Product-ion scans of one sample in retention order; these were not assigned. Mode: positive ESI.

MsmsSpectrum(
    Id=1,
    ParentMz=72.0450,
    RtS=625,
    MZ=np.array([55.0186,55.0550,56.0501,57.0580,70.0657,72.0450]),
    rel=np.array([14,100,6,39,5,46])
)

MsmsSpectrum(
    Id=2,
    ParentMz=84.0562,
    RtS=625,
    MZ=np.array([56.0502,57.0535,67.0297,67.0548,84.0562]),
    rel=np.array([62,100,4,5,77])
)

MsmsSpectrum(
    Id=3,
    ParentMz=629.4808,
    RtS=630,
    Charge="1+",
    MZ=np.array([57.0706,170.0361,174.0313,226.0985,250.0622,306.1245,362.1877,418.2500,474.3124,530.3755,586.4376]),
    rel=np.array([36,10,4,9,58,52,48,81,88,56,100])
)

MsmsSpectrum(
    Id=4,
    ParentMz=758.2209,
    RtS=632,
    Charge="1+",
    MZ=np.array([73.0474,91.0578,114.0735,149.0448,167.0553,190.0716,221.0839,225.0426,227.0218,239.0947,266.9987,268.9779,281.0504,283.0301,285.0092,299.0612,322.0770,324.9850,341.0176,342.9967,344.9761,355.0694,359.0279,415.0359,429.0884,503.1069]),
    rel=np.array([49,94,35,26,45,7,10,31,8,24,14,9,15,16,13,100,6,4,4,7,17,19,29,17,23,18])
)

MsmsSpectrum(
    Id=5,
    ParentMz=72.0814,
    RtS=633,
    MZ=np.array([54.0345,55.0186,55.0550,56.0502,57.0580,70.0657,72.0813]),
    rel=np.array([1,4,28,2,12,1,100])
)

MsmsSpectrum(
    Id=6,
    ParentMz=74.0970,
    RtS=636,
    MZ=np.array([56.0502,57.0342,57.0706,74.0970]),
    rel=np.array([47,3,2,100])
)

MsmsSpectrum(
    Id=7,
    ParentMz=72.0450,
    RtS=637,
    MZ=np.array([53.0393,55.0186,55.0550,56.0502,57.0580,70.0657,72.0450]),
    rel=np.array([5,17,100,7,38,4,38])
)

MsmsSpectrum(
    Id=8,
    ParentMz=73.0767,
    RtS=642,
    MZ=np.array([56.0502,56.0582,73.0765]),
    rel=np.array([67,9,100])
)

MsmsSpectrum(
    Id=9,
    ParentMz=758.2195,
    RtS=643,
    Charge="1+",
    MZ=np.array([73.0474,91.0578,114.0734,149.0451,167.0552,190.0707,221.0847,225.0427,239.0933,266.9986,268.9776,281.0509,283.0295,285.0094,299.0613,299.0947,341.0183,342.9952,344.9752,355.0713,359.0283,415.0356,429.0876,503.1052]),
    rel=np.array([44,95,30,30,46,4,12,33,26,15,6,15,21,17,100,4,4,4,15,23,34,14,17,14])
)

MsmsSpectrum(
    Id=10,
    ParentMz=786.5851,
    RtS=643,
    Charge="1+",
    MZ=np.array([257.9960,281.1026,357.4396,432.2004,433.2738,450.2091,488.2608,544.3266,562.3328,674.4567,786.5829]),
    rel=np.array([3,3,2,10,3,15,3,10,31,21,100])
)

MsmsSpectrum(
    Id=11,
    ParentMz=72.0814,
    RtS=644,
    MZ=np.array([53.0393,55.0186,55.0550,56.0501,57.0580,72.0813]),
    rel=np.array([1,5,30,2,11,100])
)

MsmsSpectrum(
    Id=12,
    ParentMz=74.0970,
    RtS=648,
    MZ=np.array([56.0502,57.0342,74.0969]),
    rel=np.array([43,3,100])
)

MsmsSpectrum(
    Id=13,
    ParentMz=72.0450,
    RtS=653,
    MZ=np.array([53.0393,55.0186,55.0550,56.0502,57.0580,70.0657,72.0449]),
    rel=np.array([5,18,100,6,39,5,35])
)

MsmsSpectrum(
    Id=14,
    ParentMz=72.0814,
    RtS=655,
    MZ=np.array([53.0393,55.0186,55.0550,56.0502,57.0580,72.0813]),
    rel=np.array([1,5,30,2,12,100])
)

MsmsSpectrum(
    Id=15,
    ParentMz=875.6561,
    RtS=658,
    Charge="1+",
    MZ=np.array([129.9961,139.1153,197.1628,427.1554,521.2697,539.2823,633.3981,651.4042,763.5288,783.8078,875.6551]),
    rel=np.array([2,2,2,2,12,4,3,13,10,3,100])
)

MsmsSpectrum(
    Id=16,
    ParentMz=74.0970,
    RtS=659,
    MZ=np.array([56.0502,57.0342,57.0705,74.0969]),
    rel=np.array([46,3,2,100])
)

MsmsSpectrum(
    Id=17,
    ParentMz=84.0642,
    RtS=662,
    MZ=np.array([56.0502,57.0535,67.0296,67.0549,84.0642]),
    rel=np.array([63,100,6,5,89])
)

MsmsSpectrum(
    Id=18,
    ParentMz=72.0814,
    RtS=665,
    MZ=np.array([55.0186,55.0549,56.0501,57.0580,72.0813]),
    rel=np.array([7,30,2,12,100])
)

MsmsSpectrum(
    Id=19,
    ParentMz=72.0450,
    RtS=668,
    MZ=np.array([53.0393,55.0186,55.0549,56.0501,57.0580,72.0450]),
    rel=np.array([4,19,100,7,37,36])
)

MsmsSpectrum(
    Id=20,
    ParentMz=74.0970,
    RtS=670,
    MZ=np.array([56.0502,57.0342,74.0970]),
    rel=np.array([48,3,100])
)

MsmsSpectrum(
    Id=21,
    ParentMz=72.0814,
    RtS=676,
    MZ=np.array([53.0393,55.0185,55.0549,56.0502,57.0580,70.0657,72.0813]),
    rel=np.array([1,7,29,2,12,1,100])
)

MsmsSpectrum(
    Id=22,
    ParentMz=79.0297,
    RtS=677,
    MZ=np.array([52.0189,79.0295]),
    rel=np.array([100,14])
)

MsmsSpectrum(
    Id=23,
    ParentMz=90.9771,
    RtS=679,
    MZ=np.array([53.9983,65.0390,70.9140,76.0250]),
    rel=np.array([48,100,53,46])
)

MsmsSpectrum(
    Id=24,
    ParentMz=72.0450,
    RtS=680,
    MZ=np.array([55.0185,55.0549,56.0501,57.0580,70.0657,72.0449]),
    rel=np.array([20,100,6,36,4,36])
)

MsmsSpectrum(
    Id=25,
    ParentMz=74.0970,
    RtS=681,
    MZ=np.array([56.0502,57.0342,74.0969]),
    rel=np.array([41,3,100])
)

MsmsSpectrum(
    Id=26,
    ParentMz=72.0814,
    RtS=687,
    MZ=np.array([53.0393,55.0186,55.0549,56.0502,57.0580,70.0657,72.0813]),
    rel=np.array([1,7,32,2,12,1,100])
)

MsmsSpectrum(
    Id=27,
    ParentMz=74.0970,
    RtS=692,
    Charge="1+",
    MZ=np.array([56.0502,57.0342,74.0969]),
    rel=np.array([39,3,100])
)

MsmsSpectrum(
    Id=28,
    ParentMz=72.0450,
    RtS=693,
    MZ=np.array([55.0186,55.0549,56.0502,57.0580,70.0657,72.0449]),
    rel=np.array([22,100,6,39,6,37])
)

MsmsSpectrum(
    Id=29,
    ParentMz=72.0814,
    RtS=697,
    MZ=np.array([53.0393,55.0186,55.0549,56.0502,57.0580,70.0657,72.0813]),
    rel=np.array([2,7,29,2,11,1,100])
)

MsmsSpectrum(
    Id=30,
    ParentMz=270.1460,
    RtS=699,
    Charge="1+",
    MZ=np.array([70.9856,110.0713,134.0706,134.0928,147.0664,149.0829,185.1153,188.0922,197.0704,203.1568,217.8247,229.1205,230.1269,270.1463]),
    rel=np.array([5,16,6,6,9,8,7,8,7,6,6,16,11,100])
)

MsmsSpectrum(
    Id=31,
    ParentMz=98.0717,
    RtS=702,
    MZ=np.array([54.0345,55.0550,56.0502,57.0454,57.0535,70.0657,71.0609,71.0690,81.0452,81.0525,81.0702,83.0564,98.0716]),
    rel=np.array([5,1,7,14,4,3,5,3,18,2,1,1,100])
)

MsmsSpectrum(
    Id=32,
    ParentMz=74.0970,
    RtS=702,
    MZ=np.array([56.0502,57.0342,57.0705,74.0969]),
    rel=np.array([33,2,2,100])
)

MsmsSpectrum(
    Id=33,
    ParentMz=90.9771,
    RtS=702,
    MZ=np.array([62.9824,64.0184,65.0391,73.0482,73.0846,86.0477,90.9766]),
    rel=np.array([67,68,100,65,60,52,65])
)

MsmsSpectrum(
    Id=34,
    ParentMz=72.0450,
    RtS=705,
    MZ=np.array([53.0393,55.0186,55.0549,56.0502,57.0580,70.0656,72.0449]),
    rel=np.array([4,22,100,6,37,4,35])
)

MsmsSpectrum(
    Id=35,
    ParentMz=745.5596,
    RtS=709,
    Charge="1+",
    MZ=np.array([83.0608,91.0578,226.0571,409.1827,419.0482,438.7231,487.1272,521.3080,572.5009,615.9317,633.4329,745.5568]),
    rel=np.array([2,2,3,14,2,2,3,14,2,2,4,100])
)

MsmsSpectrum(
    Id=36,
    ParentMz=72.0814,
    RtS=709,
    MZ=np.array([53.0393,55.0186,55.0549,56.0502,57.0580,70.0657,72.0813]),
    rel=np.array([1,7,30,2,12,2,100])
)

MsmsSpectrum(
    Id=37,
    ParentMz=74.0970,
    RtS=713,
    MZ=np.array([56.0501,57.0341,74.0969]),
    rel=np.array([39,3,100])
)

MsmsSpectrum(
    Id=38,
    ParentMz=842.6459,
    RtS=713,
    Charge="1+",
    MZ=np.array([63.0489,163.0589,233.9257,258.1112,356.9389,376.1358,387.3572,488.2626,506.2720,618.3995,730.5224,842.6418]),
    rel=np.array([3,4,4,3,4,8,4,17,31,28,14,100])
)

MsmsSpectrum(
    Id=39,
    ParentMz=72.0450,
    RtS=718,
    MZ=np.array([55.0186,55.0549,56.0501,57.0580,70.0656,72.0449]),
    rel=np.array([18,100,7,39,5,41])
)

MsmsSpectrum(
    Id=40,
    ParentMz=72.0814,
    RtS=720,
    MZ=np.array([55.0185,55.0549,56.0501,57.0580,72.0813]),
    rel=np.array([5,30,3,11,100])
)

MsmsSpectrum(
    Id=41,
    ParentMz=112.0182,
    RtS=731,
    MZ=np.array([79.9970,88.0045,89.0023,98.0075,100.0117,112.0181]),
    rel=np.array([4,7,100,51,5,7])
)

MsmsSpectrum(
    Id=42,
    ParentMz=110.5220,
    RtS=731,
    MZ=np.array([72.9376,77.9992,87.0044,88.0046,96.0096,97.0098,99.0138]),
    rel=np.array([6,13,100,22,10,12,4])
)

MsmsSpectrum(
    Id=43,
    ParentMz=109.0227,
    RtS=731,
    MZ=np.array([74.9981,77.0015,86.0068,95.0119,98.0138,109.0224]),
    rel=np.array([5,12,100,11,10,5])
)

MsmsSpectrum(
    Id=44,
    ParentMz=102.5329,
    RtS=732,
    MZ=np.array([56.9655,79.0183,88.0235]),
    rel=np.array([100,39,16])
)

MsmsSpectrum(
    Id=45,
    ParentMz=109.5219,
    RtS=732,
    MZ=np.array([77.9992,87.0044,96.0096]),
    rel=np.array([14,100,12])
)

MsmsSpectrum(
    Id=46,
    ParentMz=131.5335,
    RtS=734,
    MZ=np.array([78.9974,80.9931,86.0968,88.0048,90.9035,97.0083,99.0036,104.0086,122.0193]),
    rel=np.array([6,6,30,6,4,10,53,5,100])
)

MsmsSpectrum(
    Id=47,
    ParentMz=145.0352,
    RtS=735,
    MZ=np.array([62.9297,103.9558,121.9662,122.0192]),
    rel=np.array([43,14,100,23])
)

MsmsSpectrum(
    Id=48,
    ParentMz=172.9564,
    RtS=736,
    MZ=np.array([80.9930,90.9036,99.0035,104.0088,113.9638,122.0192,131.9297,132.0035,145.0350,149.9402,150.0140,172.9562]),
    rel=np.array([6,36,29,6,4,100,28,37,14,35,94,11])
)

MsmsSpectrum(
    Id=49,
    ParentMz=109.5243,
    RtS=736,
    MZ=np.array([72.9376,77.9992,86.0068,87.0044,96.0096]),
    rel=np.array([6,14,4,100,12])
)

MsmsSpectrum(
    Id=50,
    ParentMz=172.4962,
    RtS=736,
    MZ=np.array([80.9930,88.9529,90.9035,97.0079,99.0035,104.0087,107.9506,122.0192,130.9663,131.9297,132.0034,145.0350,148.9768,149.9402,150.0139]),
    rel=np.array([4,9,33,4,29,5,5,100,9,22,36,16,9,38,90])
)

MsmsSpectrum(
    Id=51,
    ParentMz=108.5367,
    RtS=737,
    MZ=np.array([70.9423,77.0015,86.0067,95.0119]),
    rel=np.array([5,14,100,11])
)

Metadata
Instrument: Q Exactive Plus
Study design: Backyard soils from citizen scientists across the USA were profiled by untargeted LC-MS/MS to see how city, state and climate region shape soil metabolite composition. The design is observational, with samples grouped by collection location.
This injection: extract: methanol/dichloromethane/ethyl acetate/acetonitrile 1:1:1:1; state: OK; material: backyard soil; setting: city: Binger; method: C18 reverse phase, positive mode, Q Exactive Plus
Title: Universtiy of Oklahoma USA soils 2019
Repository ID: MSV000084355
